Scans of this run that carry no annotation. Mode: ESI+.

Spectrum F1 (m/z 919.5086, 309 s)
MINOR	142.0478 157.0985 185.1280 195.1205 215.1494 218.1366 226.1535 261.1290 301.1476 309.1268 318.1812 324.2345 488.2826 500.2830 572.3206 643.9943 731.4708 750.5045 905.4979 915.5281
MAJOR	110.0723 183.1536 185.1605 340.1651 354.1750 578.3309 598.2941
DOMINANT	226.1188

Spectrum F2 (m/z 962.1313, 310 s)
MINOR	293.1751 339.2425 340.1637 452.2857 592.3029
MAJOR	84.0423 101.0710 110.0710 120.0794 129.1026 169.1381 184.1494 198.1220 212.1406 227.1164 233.1296 282.1873 314.1516 410.2295 471.2543 480.3099 511.2868 578.2980 716.3553 721.4308
DOMINANT	183.1494 211.1430 226.1190

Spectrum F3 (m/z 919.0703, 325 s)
MAJOR	86.1103 104.0569 161.0964 199.0737 211.1458 311.1361 323.2147 409.7422 516.2720 579.2940 632.3874 679.3888 691.9800 699.3569 731.1891 749.1272
DOMINANT	86.0961 101.0691 120.0820 200.1370 226.1180 227.1049 228.1354 305.1600 365.1097 523.3232 555.3052 624.3688

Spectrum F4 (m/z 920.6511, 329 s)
MAJOR	440.2285 766.9305
DOMINANT	86.0974 98.0606 110.0698 129.1038 173.1255 183.1116 183.1502 184.1482 186.1368 198.1231 211.1438 227.1001 227.1198 228.1326 256.1750 299.1682 323.1696 324.2520 387.2061 511.3098 566.3320 604.8359 660.8716 697.3760 801.0527 836.4924

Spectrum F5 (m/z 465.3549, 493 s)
MINOR	90.9789 144.0625 152.0387 158.0931 163.0172 163.9983 171.1382 179.0661 184.0749 186.0842 193.9590 196.0353 242.1076 271.2487 272.8848 296.9848 308.9139 313.2649 344.8800 353.2289 372.7961 373.8254 375.2141 409.1071 420.4301 431.3501 463.2372
DOMINANT	465.3545

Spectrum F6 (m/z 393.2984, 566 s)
TRACE	87.0429 136.0929 142.0824 150.1041 151.0332 161.1349 186.1145 192.1863 251.1265 262.8719 307.1182 307.1565 335.1460 347.1959 349.1921 351.0996 391.1487 391.2113
MINOR	92.9790 122.0356 150.0278 163.1522 167.0334 184.8882 279.2002 391.2823 393.2929
DOMINANT	149.0250

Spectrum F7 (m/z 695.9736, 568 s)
MAJOR	115.0759 117.0891 145.0863 146.0913 157.1182 184.8904 194.0126 204.1308 221.9032 248.1340 267.0433 289.1901 291.1506 292.1215 353.1543 359.2083 370.3075 404.8065 417.2424 475.2838 559.3586 649.4140 675.9778
DOMINANT	87.0462 175.1337 203.1282 233.1758 261.1667

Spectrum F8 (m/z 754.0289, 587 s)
MINOR	97.0671 129.0598 177.1247 200.1230 229.1482 240.0936 262.1792 341.1996 359.2120 399.2439 414.0794 417.2514 488.3363 533.3379 689.6012 694.4540 707.4604 708.4581 733.4993 733.9910
MAJOR	99.0823 117.0939 226.9598 255.1599 261.1822 591.4025
DOMINANT	87.0471 203.1310

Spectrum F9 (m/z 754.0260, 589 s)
MAJOR	88.0485 108.0858 128.9580 145.0956 148.9857 166.8622 184.8881 226.9538 229.1418 254.8896 258.1689 341.1967 365.1135 435.3012 446.7124 465.7388 515.3365 650.4550 707.5049 733.4931 733.5482 734.9918
DOMINANT	87.0457 117.0918 200.1253 203.1323 417.2549 733.9982

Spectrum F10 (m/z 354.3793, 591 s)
MINOR	80.9509 95.0911 102.0951 119.0908 148.9888 155.0043 168.0145 172.0894 175.1513 179.1543 184.8907 185.1638 214.0117 223.1007 230.1026 230.1478 242.9011 253.1692 268.2172 272.8501 278.1589 284.8257 287.2395 297.9465 302.3131 352.2267
DOMINANT	284.2986 354.3774

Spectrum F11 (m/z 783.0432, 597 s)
MINOR	233.0388 292.2324 341.8860 342.9269 443.3193 451.2016 452.3170 707.4698
MAJOR	87.0472 99.0862 117.0916 145.0898 163.0107 184.0752 186.1245 200.1229 216.9228 229.1435 258.1652 261.1721 341.2002 399.2399 418.2550 568.3926 733.5015 762.5434 781.5346
DOMINANT	203.1310

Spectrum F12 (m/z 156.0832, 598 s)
MINOR	78.0351 86.0654 99.0031 103.0562 104.0547 112.0749 116.9802 117.0512 124.0942 128.0614 129.0627 141.0714 154.0704
DOMINANT	156.0828

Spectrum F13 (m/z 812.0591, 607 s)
MINOR	115.0791 157.1220 215.1661 262.1718 387.1971 418.2512 512.7393 573.3665 729.3520 733.4969 765.6373 791.5215
MAJOR	101.0982 117.0917 145.0875 226.9528 233.1735 258.1693 261.1726 287.6880 319.2142 377.2539 399.2319 417.2599 515.3204 533.3450
DOMINANT	87.0468 203.1278

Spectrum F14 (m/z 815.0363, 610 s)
MAJOR	115.0749 145.0885 157.1205 172.0924 175.9550 181.0888 194.0816 200.1175 203.1343 216.9736 218.9752 226.9506 255.1529 259.1693 265.1007 340.9575 341.1954 352.8117 373.0817 389.0486 408.9801 414.1945 434.9843 462.1189 533.3391 813.3572
DOMINANT	87.0447 815.0379

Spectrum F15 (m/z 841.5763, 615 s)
MAJOR	88.0489 107.9661 115.0721 139.0746 145.0856 175.1319 186.1330 200.9536 203.1271 204.1285 229.1343 233.1757 247.2130 261.1675 264.1878 326.9568 338.2271 342.1979 351.2588 470.3192 487.3172 689.4281 839.0536
DOMINANT	87.0444 117.0902 200.1198 226.9514 591.3619

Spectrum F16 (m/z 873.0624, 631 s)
MINOR	86.8708 87.0413 87.0580 107.9686 117.1039 145.0881 159.1372 175.0352 175.1358 200.1191 203.1184 261.1682 298.9705 417.2388 418.2435 432.3845 505.0245 516.2902 534.3516 592.3577 649.3805 707.4606 754.6544 791.9977 824.5222 849.5405 850.5823
DOMINANT	873.0607

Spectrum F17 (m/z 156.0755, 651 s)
TRACE	149.1646
MINOR	80.0486 87.0413 106.0643 109.0472 112.0737 112.0905 121.0841 127.0496 128.0580 129.0654 139.0649 154.0537
DOMINANT	156.0765

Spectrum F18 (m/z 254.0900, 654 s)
MINOR	86.0718 87.0669 88.0471 91.0492 100.0727 100.1085 101.0538 101.1094 102.0551 106.0719 129.0656 130.0792 137.1021 152.1379 158.0779 173.0940 184.9773 186.1059 189.0438 194.0646 196.1024 210.0830 212.2259 213.0378 235.1247
MAJOR	112.0705
DOMINANT	87.0414 172.0914

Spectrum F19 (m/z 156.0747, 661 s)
MINOR	80.0470 104.0463 109.0815 128.0557 129.0605 141.0538 143.0653 153.1294 154.0615 154.1327
DOMINANT	156.0731

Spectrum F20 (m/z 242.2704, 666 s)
MINOR	65.0274 81.0631 86.0564 89.0425 90.9728 100.0703 100.1084 103.0497 107.8978 112.0701 130.0747 130.1511 143.9635 156.0734 159.0785 160.0821 172.0873 182.0873 184.1002 186.2108 187.0977 188.2188 198.2027
MAJOR	107.9606 158.0718 242.2713
DOMINANT	87.0402 142.1515

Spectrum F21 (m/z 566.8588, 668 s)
MINOR	91.9778 104.9883 121.0557 123.0342 146.9054 147.0018 148.9774 160.9642 162.9881 177.0049 192.9946 205.0942 235.1125 263.0181 290.1743 294.1938 309.9916 310.2944 357.0002 361.2190 382.9767 429.2762 563.3331
MAJOR	90.9715 158.9559 267.0355 282.2590
DOMINANT	226.9384

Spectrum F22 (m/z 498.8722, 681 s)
MINOR	123.9335 124.0154 136.0367 143.0168 147.1685 155.0827 162.9912 186.1070 188.1355 194.0735 229.1861 230.9702 293.1521 310.9485 311.2220 313.1924 327.2114 343.2067 355.0844 357.2339 365.0865 367.1488 373.2182 495.7752 496.2932
MAJOR	90.9714 226.9405
DOMINANT	158.9563

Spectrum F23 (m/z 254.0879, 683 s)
TRACE	204.0063
MINOR	86.0539 88.0435 100.0679 109.0976 138.1480 157.1669 158.0778 164.0844 168.0729 173.0911 184.0725 184.9733 186.0777 186.1000 194.0675 196.0813 196.1035 211.1284 212.2273 212.2534 213.2479 214.9698
MAJOR	101.0541 112.0678 172.0890
DOMINANT	87.0407

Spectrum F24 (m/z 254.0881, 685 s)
MINOR	64.9815 81.0689 81.9681 83.0442 86.0563 88.0420 111.0769 112.0685 113.0739 122.0929 130.0872 145.0849 147.8182 158.0728 173.0885 174.0916 184.0657 184.9688 186.0983 187.1176 193.0756 196.0979 210.1215 213.2275 237.0958
MAJOR	212.2285
DOMINANT	87.0399 172.0888

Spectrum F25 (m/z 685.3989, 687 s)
TRACE	102.9797 158.9520 162.0406 164.0229 174.9919 192.0242 199.2498 216.9612 231.0857 243.9277 249.1415 288.0017 299.1914 313.9666 318.8566 323.1374 343.2091 452.2539 494.1608 497.2433 498.2641 504.0102 538.0350 553.3055 661.4233 683.4140 683.5174
DOMINANT	685.3987

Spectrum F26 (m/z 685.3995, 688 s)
TRACE	107.9598 108.0431 117.0823 133.0096 158.9588 200.1178 219.0922 226.9383 287.7824 328.0043 385.2173 425.2516 435.1214 441.1919 492.7478 497.2507 497.3119 548.9294 553.3079 554.2965 592.1712 593.3085 607.3102 609.3631 652.7357 661.8834 683.4075
DOMINANT	685.3998

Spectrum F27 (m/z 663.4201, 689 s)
MINOR	87.0399 115.8938 132.9803 136.0567 158.9576 165.0044 192.0572 211.9922 215.1374 219.0452 230.9903 272.1486 327.1696 327.2128 375.1328 383.1194 428.0641 439.1812 441.1808 467.2818 495.3253 552.3005 661.4111
MAJOR	226.9375 496.2462 551.2993 607.3586
DOMINANT	495.2383

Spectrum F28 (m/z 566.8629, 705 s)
MINOR	161.0363 162.9909 175.9464 177.0084 184.8766 184.9839 185.8850 221.0726 258.8432 275.1825 278.1118 280.9900 281.2899 285.1638 291.1462 297.1154 298.9503 343.1576 343.2202 431.2181 433.2029
MAJOR	90.9743 284.2839 312.9811 365.0944 565.3307
DOMINANT	158.9598 226.9446

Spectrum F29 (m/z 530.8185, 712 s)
MINOR	90.9714 134.9991 152.0397 158.1140 162.9925 170.9546 177.0031 184.9755 189.0135 191.0178 217.0339 223.9464 239.9588 243.1160 261.0921 273.9711 321.3814 329.1571 330.2139 363.9865 365.0918 377.8752 395.0484 487.2780 507.3185 530.8259
DOMINANT	158.9579 226.9408

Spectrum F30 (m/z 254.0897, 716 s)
MINOR	65.9259 86.0753 88.0430 96.0765 101.0541 101.0672 134.0904 137.0901 145.0960 158.0745 161.0996 167.9863 170.1807 170.9907 171.1727 173.0964 174.1012 184.9714 186.1046 194.0835 195.0844 197.1109 204.0047 206.1082 252.1301
MAJOR	112.0705
DOMINANT	87.0411 172.0899

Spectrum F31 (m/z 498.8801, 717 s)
MINOR	102.8979 107.0011 107.9626 133.0795 135.0058 137.0110 148.9719 161.0073 161.0416 162.0168 163.9886 164.0956 167.0035 172.0860 175.0197 180.9545 191.0273 226.9875 227.1702 229.0977 254.0892 275.1104 275.1433 487.0020
MAJOR	90.9734 365.0879
DOMINANT	158.9577 226.9422

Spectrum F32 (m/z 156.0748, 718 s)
TRACE	88.1011 134.9137
MINOR	77.0384 90.9732 100.8876 106.0636 106.9149 112.0751 117.0620 121.0856 127.0468 127.0634 128.0582 129.0664 154.0549 154.1401
DOMINANT	156.0742

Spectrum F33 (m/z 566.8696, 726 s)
MINOR	147.0599 151.0911 161.0100 162.9956 175.0289 177.0122 184.8833 184.9782 185.9744 206.9725 227.9441 231.0298 244.9651 256.9939 294.9975 296.9604 297.1161 327.2168 335.0164 360.9649 365.0916 371.2408 390.2808 393.1448 565.3125
MAJOR	90.9742
DOMINANT	158.9587 226.9433

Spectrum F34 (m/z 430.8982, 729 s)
MINOR	90.9963 101.0557 107.9621 109.0989 135.0781 139.1068 156.9818 157.9846 161.0233 162.9919 192.0214 213.0065 227.0152 228.1582 247.0723 294.9286 295.9570 347.0816 366.0946 398.6931 412.1971 428.2875 429.2157 429.2633
MAJOR	226.9422
DOMINANT	90.9732 158.9589 365.0895

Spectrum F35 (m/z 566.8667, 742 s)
MINOR	77.9751 90.9743 96.9638 106.9669 107.9613 144.1647 161.0100 162.9881 177.0305 184.8808 205.0807 227.7894 243.1143 267.0292 282.2656 297.0871 303.1062 311.2821 315.1421 347.2488 365.0919 407.2168 429.0091 431.2353 564.3361 565.3420
DOMINANT	158.9615 226.9458

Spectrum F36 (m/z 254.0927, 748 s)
MINOR	70.9380 86.0560 88.0451 101.0551 111.0369 111.0900 119.0740 120.0761 123.0788 144.0961 151.1185 171.9974 184.0689 184.9762 185.9751 194.0779 208.1044 212.2338 213.2399 237.1397 239.1705 252.1645 252.2371
MAJOR	112.0720 173.0926 186.1053
DOMINANT	87.0409 172.0911

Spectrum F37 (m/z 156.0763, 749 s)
TRACE	130.0667 143.0671 154.0673
MINOR	77.0374 78.0311 88.9811 103.0605 104.0456 115.9732 116.0461 128.0592 129.0632 145.0605 152.0485
DOMINANT	156.0759

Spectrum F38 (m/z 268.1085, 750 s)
MINOR	46.0050 100.0738 102.0602 113.0698 118.0095 120.0851 132.9859 138.1297 170.1856 171.0938 172.0909 173.0972 186.2224 187.8235 200.1251 206.0939 210.0825 211.0921 221.8421 226.2455 233.0896 239.1311 240.0942 252.1494 266.1762
MAJOR	87.0418 186.1078
DOMINANT	101.0569

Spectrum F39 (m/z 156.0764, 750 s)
MINOR	54.9976 69.0176 77.0347 78.0392 103.0547 104.0418 104.0600 115.0484 117.0183 128.0599 129.0651 130.0603 143.0675 154.0569 154.1370
DOMINANT	156.0766

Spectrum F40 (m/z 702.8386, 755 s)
MINOR	90.9722 123.0369 157.8507 162.9958 176.9044 215.0814 227.9398 229.0041 229.1303 238.1019 247.9682 251.0264 296.9890 317.1510 329.2259 343.2124 358.0154 362.9169 399.1919 423.2377 427.3000 462.9700 553.3131 567.4341 670.9231 699.9662
MAJOR	158.9570
DOMINANT	226.9451

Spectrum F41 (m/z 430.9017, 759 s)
MINOR	108.0788 116.9884 135.0795 161.0099 162.9873 173.1237 177.0070 203.0607 208.1140 209.1792 227.0226 232.0170 237.0000 260.9530 265.0341 267.0410 276.1179 361.2021 401.2774 428.2979 429.1733 429.2710 429.3647
MAJOR	365.0956 429.3024
DOMINANT	90.9745 158.9611 226.9459

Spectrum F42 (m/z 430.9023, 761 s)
MINOR	58.9234 119.0791 148.9816 161.0115 177.0173 177.1090 191.0690 198.8456 203.0497 209.0645 213.0066 215.9464 225.0788 226.0998 244.1127 294.9300 336.1595 343.2376 364.2768 366.1059 429.2013 429.2831 429.3084 429.3488
MAJOR	90.9747 365.0961
DOMINANT	158.9599 226.9454

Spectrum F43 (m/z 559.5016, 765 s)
TRACE	90.9741 132.9856 139.0335 146.9288 158.9593 172.0980 173.1005 184.9855 198.9971 223.0941 234.0384 267.0415 273.1044 274.9273 284.9534 285.9586 287.0588 311.1635 329.9636 339.2976 401.3737 532.1039 552.9238
MINOR	148.9804 216.9198 226.9483 516.3177
DOMINANT	559.5013

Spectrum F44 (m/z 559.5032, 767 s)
TRACE	81.9667 87.0407 118.9668 132.9838 161.0152 162.9955 183.0043 205.0409 215.0309 216.8830 216.9167 216.9625 218.0943 219.0576 220.9916 283.0793 287.1524 357.2329 359.2207 417.2435 440.1704 471.1452 515.3046 557.4707
MINOR	148.9787 158.9640 226.9442
DOMINANT	559.5049

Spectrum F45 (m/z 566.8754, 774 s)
MINOR	56.0436 90.9735 126.9671 136.0034 148.9795 159.0004 162.9918 163.0387 187.0381 197.9724 227.0818 230.9775 267.0416 284.9650 294.0220 298.9644 304.9747 331.9857 335.1042 345.1981 365.0911 414.2476 431.1994 481.1597 497.3679 522.3967
DOMINANT	158.9603 226.9458

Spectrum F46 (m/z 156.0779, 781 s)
MINOR	77.0330 78.0324 104.0450 104.0649 114.0897 115.0450 128.0581 128.0875 129.0651 146.0345 154.0632 154.1382
DOMINANT	156.0785

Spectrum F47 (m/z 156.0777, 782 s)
MINOR	53.0620 78.0324 89.0270 112.0731 127.0547 128.0581 129.0476 129.0681 130.0885 143.0709 154.0620
DOMINANT	156.0777

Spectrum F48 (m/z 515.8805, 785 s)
MINOR	147.0450 148.9762 151.8858 162.9983 174.9918 227.1211 236.1635 261.0989 276.9259 287.2686 513.0577
MAJOR	90.9757 90.9902 107.9625 141.0783 172.0878 176.0399 177.0092 213.0078 226.9432 245.0681 285.1231 315.1843 366.1000 374.3091 378.3349 469.3563
DOMINANT	158.9633

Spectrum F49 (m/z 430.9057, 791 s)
MINOR	147.9990 156.1365 156.9821 161.0173 162.9940 163.0291 172.0933 181.0790 184.8826 202.9432 213.0071 219.0639 228.9997 229.0699 246.9954 251.0797 269.1300 277.1415 304.6877 344.2494 365.1541 366.1013 427.9873
MAJOR	226.9487 429.3047
DOMINANT	90.9759 158.9611 365.0969

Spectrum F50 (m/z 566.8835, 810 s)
MINOR	90.9740 133.0859 148.9811 149.0491 160.0391 161.0196 162.9941 210.1005 217.0812 227.9530 230.9792 260.9441 277.1370 284.9816 290.7317 298.9731 301.6823 304.9747 312.3245 325.2260 343.1907 365.1608 374.1666 386.0250 403.0134 565.3174
MAJOR	158.9630
DOMINANT	226.9491

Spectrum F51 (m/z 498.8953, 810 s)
MINOR	107.0807 147.0033 148.9863 162.9982 177.1276 181.9887 184.9801 193.0389 208.0916 210.9950 212.0994 226.9140 230.9895 241.0391 253.0925 268.0974 276.0829 276.9556 339.1526 385.1046 457.2760 496.3135 497.3547
MAJOR	90.9755 226.9488 231.0983 365.1000
DOMINANT	158.9629

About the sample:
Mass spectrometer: maXis
Run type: blank
Method: RPLC positive mode, maXis impact HD
Dataset: human breast milk metabolomics (positive mode)
Tags: breast milk, prenatal, drugs
Repository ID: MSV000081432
